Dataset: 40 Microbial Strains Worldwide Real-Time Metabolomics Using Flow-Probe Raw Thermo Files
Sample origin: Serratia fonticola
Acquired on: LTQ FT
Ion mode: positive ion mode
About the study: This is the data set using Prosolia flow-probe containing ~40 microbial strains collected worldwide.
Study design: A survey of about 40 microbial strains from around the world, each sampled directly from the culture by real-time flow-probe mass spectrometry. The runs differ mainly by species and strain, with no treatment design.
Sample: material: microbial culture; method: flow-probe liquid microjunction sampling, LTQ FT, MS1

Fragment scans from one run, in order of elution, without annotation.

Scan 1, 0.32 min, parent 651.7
351.3,8; 361.3,8; 369.3,4; 377.3,32; 378.3,16; 379.3,93; 380.2,18; 395.3,13; 396.3,7; 397.3,31; 398.3,6; 632.4,28; 633.4,100; 634.3,29

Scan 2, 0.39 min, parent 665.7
333.3,10; 349.3,7; 350.3,6; 351.3,100; 352.3,20; 368.4,4; 369.2,39; 370.2,6; 393.3,15; 394.4,5; 411.3,42; 412.4,7; 429.4,4; 646.3,20; 647.3,64; 648.3,19

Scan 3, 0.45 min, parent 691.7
359.3,13; 377.2,100; 378.2,25; 395.2,38; 396.4,8; 672.9,10; 673.5,42; 674.4,14

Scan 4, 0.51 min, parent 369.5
114.9,11; 306.2,20; 307.3,4; 350.3,8; 351.2,100; 352.2,24

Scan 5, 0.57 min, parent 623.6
333.3,7; 349.3,13; 351.2,87; 352.3,18; 367.3,4; 369.2,38; 370.3,5; 605.2,100; 606.4,27

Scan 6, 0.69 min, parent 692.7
359.3,10; 377.3,100; 378.2,25; 395.2,36; 396.3,10; 673.4,67; 674.3,25; 675.5,6

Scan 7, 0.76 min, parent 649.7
349.3,5; 359.3,8; 377.2,98; 378.2,25; 395.3,40; 396.4,9; 630.3,8; 631.4,100; 632.4,29

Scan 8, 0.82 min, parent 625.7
333.3,10; 351.2,100; 352.3,46; 353.3,4; 369.3,37; 370.2,13; 606.3,76; 607.3,94; 608.5,28

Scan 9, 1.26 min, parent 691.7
359.4,12; 377.2,100; 378.2,23; 395.3,40; 396.3,8; 673.4,52; 674.5,18

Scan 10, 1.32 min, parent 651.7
351.3,9; 361.4,8; 377.2,26; 378.3,11; 379.3,91; 380.4,20; 395.3,9; 396.3,5; 397.2,34; 398.3,8; 632.4,18; 633.3,100; 634.5,29

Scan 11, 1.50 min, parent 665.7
333.2,15; 349.3,5; 350.3,7; 351.3,100; 352.4,21; 369.2,38; 370.3,8; 393.4,12; 411.3,36; 412.4,7; 646.4,18; 647.3,69; 648.5,20

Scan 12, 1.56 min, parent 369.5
114.9,10; 306.2,15; 350.3,5; 351.2,100; 352.2,25

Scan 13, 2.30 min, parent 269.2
251.0,10; 251.9,19; 252.9,100; 253.9,24; 254.9,17; 255.9,5

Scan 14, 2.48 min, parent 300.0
271.1,8; 281.1,33; 282.0,100; 283.0,18

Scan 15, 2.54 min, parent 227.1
208.9,100; 209.9,26; 210.9,87; 212.0,12; 212.9,22

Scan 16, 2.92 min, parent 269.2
251.0,7; 251.9,16; 252.9,100; 253.9,23; 254.9,19; 255.9,5

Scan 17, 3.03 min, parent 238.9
183.2,5; 220.0,36; 221.0,100; 222.0,16

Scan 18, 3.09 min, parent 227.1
208.1,6; 208.9,100; 209.9,35; 210.9,90; 212.0,14; 213.0,19

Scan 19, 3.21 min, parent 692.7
359.3,10; 377.2,100; 378.2,25; 379.2,6; 395.3,38; 396.4,10; 673.3,67; 674.3,28; 675.4,7

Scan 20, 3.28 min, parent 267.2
249.0,30; 249.9,18; 250.9,100; 251.9,24; 252.9,27; 254.0,8; 267.0,6

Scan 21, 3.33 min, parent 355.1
267.0,90; 268.0,23; 269.0,6; 284.8,100; 285.9,22; 337.2,9; 339.1,10

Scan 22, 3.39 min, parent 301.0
273.3,5; 282.1,24; 283.1,100; 283.9,9; 300.8,13

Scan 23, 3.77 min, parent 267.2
248.9,30; 250.0,18; 250.9,100; 252.0,25; 252.9,25; 254.0,8; 267.0,5

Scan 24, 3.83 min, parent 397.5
378.2,45; 379.2,100; 380.3,18; 383.0,9

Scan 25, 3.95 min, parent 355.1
267.0,83; 268.1,21; 269.0,5; 284.8,100; 285.9,20; 337.1,12; 339.1,6

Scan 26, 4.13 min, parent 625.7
333.4,9; 351.2,100; 352.3,31; 369.3,38; 370.4,11; 606.4,41; 607.4,96; 608.5,20

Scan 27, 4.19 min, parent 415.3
326.9,100; 328.0,29; 344.8,81; 345.8,25; 396.3,46; 397.3,73; 398.3,6

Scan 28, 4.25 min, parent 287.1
269.0,15; 269.9,61; 270.9,100

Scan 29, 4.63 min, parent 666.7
333.3,11; 351.2,100; 352.2,25; 369.2,41; 370.3,9; 393.3,10; 411.3,20; 412.4,5; 647.3,91; 648.3,33; 649.5,8

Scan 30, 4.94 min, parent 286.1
268.0,5; 268.9,100; 269.9,92; 271.0,19

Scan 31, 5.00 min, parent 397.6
334.3,8; 378.3,53; 379.3,100; 380.4,24; 383.0,8

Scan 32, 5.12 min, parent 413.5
349.3,9; 394.3,18; 395.2,100; 396.3,19

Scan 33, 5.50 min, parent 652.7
351.3,8; 377.3,17; 378.2,5; 379.3,57; 380.4,15; 395.3,6; 397.3,21; 398.3,5; 633.3,100; 634.3,39; 635.4,9

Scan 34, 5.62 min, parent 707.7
375.3,86; 376.4,22; 393.3,49; 394.4,18; 411.3,66; 412.4,15; 433.4,36; 565.5,11; 671.5,44; 672.5,17; 688.5,8; 689.4,100; 690.5,45

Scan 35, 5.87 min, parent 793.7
483.3,8; 509.3,6; 510.3,6; 511.4,61; 512.3,13; 537.3,100; 538.4,30; 596.5,13; 597.5,7; 617.5,11; 774.8,11; 775.6,6

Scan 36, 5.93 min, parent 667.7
311.4,5; 351.3,38; 352.3,50; 353.3,4; 369.3,15; 370.3,17; 393.4,7; 411.4,11; 412.3,11; 631.4,5; 648.4,100; 649.5,30; 650.5,12

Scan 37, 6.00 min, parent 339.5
108.8,15; 121.0,21; 135.0,39; 149.1,16; 163.1,10; 247.3,86; 265.3,84; 321.0,100; 322.2,40; 323.0,32; 324.9,8

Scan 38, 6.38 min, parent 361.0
342.1,19; 343.0,100; 360.9,13

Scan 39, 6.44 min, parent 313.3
95.0,17; 109.0,13; 123.1,6; 239.1,27; 257.1,48; 285.1,10; 295.1,100; 296.3,77

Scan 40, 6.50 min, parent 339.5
109.0,14; 121.0,16; 135.1,22; 149.0,17; 191.2,6; 247.3,52; 265.3,70; 266.2,13; 321.1,100; 322.1,21; 323.1,48

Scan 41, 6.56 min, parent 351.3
115.0,54; 115.9,11; 254.2,4; 306.3,18; 309.3,16; 332.3,6; 333.2,100; 334.2,20

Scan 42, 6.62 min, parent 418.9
330.0,9; 401.1,100; 402.3,27; 403.1,22

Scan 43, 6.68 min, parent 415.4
326.9,100; 328.0,26; 344.7,88; 345.8,24; 396.3,63; 397.2,89; 398.2,9

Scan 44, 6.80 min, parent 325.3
135.0,5; 145.0,26; 162.9,33; 271.0,10; 297.1,23; 306.2,18; 307.0,100

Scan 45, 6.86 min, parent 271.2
215.9,10; 252.2,5; 253.0,35; 253.9,100; 254.9,88; 256.0,23; 256.9,9

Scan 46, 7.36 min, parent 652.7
351.3,7; 377.3,19; 378.3,7; 379.3,55; 380.2,17; 395.3,7; 397.3,21; 398.3,6; 633.3,100; 634.4,32; 635.4,8

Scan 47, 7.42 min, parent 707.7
375.4,63; 376.4,21; 393.3,42; 411.3,57; 412.4,11; 433.3,38; 434.5,11; 671.5,46; 672.6,21; 679.8,9; 688.2,15; 688.7,23; 689.4,100; 690.4,42

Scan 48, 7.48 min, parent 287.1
269.0,13; 270.0,27; 270.9,100; 272.0,7

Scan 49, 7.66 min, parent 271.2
215.9,8; 253.0,30; 253.9,100; 254.9,93; 255.9,24; 256.9,5; 270.9,6

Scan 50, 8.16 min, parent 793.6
483.1,4; 511.3,56; 512.4,10; 537.3,100; 538.4,30; 596.5,18; 597.5,9; 617.5,11; 735.5,7; 775.5,10; 777.4,4

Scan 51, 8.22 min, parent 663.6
349.3,89; 350.3,20; 367.3,38; 368.2,8; 377.4,19; 603.9,5; 607.4,29; 619.5,7; 644.9,100; 645.5,68; 646.4,49

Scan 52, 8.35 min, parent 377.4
115.0,57; 263.3,8; 332.3,39; 335.4,14; 359.2,100; 360.3,46

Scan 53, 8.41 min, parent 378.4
114.9,59; 116.0,6; 263.3,11; 332.3,19; 335.4,12; 350.3,6; 351.2,5; 359.3,100; 360.2,53; 360.9,35; 361.5,23

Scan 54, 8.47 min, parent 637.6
323.2,72; 324.3,11; 341.3,19; 345.2,12; 351.3,19; 369.1,6; 581.2,12; 618.4,25; 619.4,100; 620.3,16

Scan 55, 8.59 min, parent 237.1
80.9,4; 217.9,13; 218.9,100; 220.0,6; 236.9,16

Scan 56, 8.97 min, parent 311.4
109.0,5; 121.0,15; 135.0,32; 149.1,22; 237.1,30; 281.0,12; 292.3,6; 293.0,100; 294.1,12

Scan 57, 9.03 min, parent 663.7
349.3,95; 350.4,21; 367.3,37; 377.4,11; 607.4,32; 645.2,100; 646.2,40

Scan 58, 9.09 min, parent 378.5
114.9,94; 116.0,14; 263.3,8; 332.4,44; 335.4,5; 337.4,5; 350.5,7; 351.1,13; 359.3,100; 360.3,37; 360.9,75; 361.5,32; 378.8,5

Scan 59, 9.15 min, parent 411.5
348.3,69; 349.4,12; 393.1,100; 394.1,31; 394.9,8

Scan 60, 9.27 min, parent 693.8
377.3,38; 378.3,60; 379.4,14; 395.4,14; 396.3,24; 674.4,100; 675.4,25; 676.2,11

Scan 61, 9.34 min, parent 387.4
368.3,11; 369.2,100; 370.3,17

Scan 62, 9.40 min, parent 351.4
114.9,46; 115.9,8; 306.3,15; 309.4,6; 333.1,100; 334.3,19

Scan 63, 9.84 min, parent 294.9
207.1,47; 225.0,57; 259.2,25; 276.0,21; 277.0,100; 277.7,7

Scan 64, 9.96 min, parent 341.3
323.2,24; 324.1,7; 325.0,100; 326.0,20

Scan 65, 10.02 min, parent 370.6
115.0,11; 306.3,8; 351.3,100; 352.3,42; 353.3,13

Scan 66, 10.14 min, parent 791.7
421.4,7; 509.4,26; 537.4,61; 538.4,4; 593.6,15; 594.5,65; 595.5,100; 596.5,37; 606.4,5; 608.5,4; 615.5,5; 758.6,7; 759.6,13; 760.6,4; 772.6,23; 773.6,27; 774.3,5; 775.5,4

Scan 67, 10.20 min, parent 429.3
341.0,49; 342.0,9; 358.7,37; 410.8,100; 411.5,65; 412.4,15

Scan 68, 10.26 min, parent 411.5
129.0,9; 348.2,93; 349.3,21; 393.1,100; 394.3,40

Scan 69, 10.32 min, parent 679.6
379.3,45; 380.3,7; 383.3,22; 397.3,6; 433.4,11; 643.3,10; 660.6,39; 661.5,100; 662.5,41

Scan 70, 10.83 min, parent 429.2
311.4,5; 341.0,84; 342.0,17; 358.6,49; 359.8,6; 410.2,13; 410.9,100; 411.5,59; 412.3,19; 419.7,4

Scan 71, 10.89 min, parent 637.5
281.3,6; 283.3,7; 317.2,8; 323.2,100; 341.3,38; 345.3,6; 351.4,20; 383.2,6; 581.3,19; 593.5,14; 618.8,22; 619.4,85; 620.3,16

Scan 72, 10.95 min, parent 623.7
349.2,8; 351.3,38; 369.3,12; 605.1,100; 605.8,32; 606.5,27

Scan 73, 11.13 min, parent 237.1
217.9,28; 218.9,100; 236.9,20

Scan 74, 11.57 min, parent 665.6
333.3,12; 351.2,100; 352.3,19; 369.2,35; 370.3,8; 411.4,8; 646.4,17; 647.4,66; 648.5,16
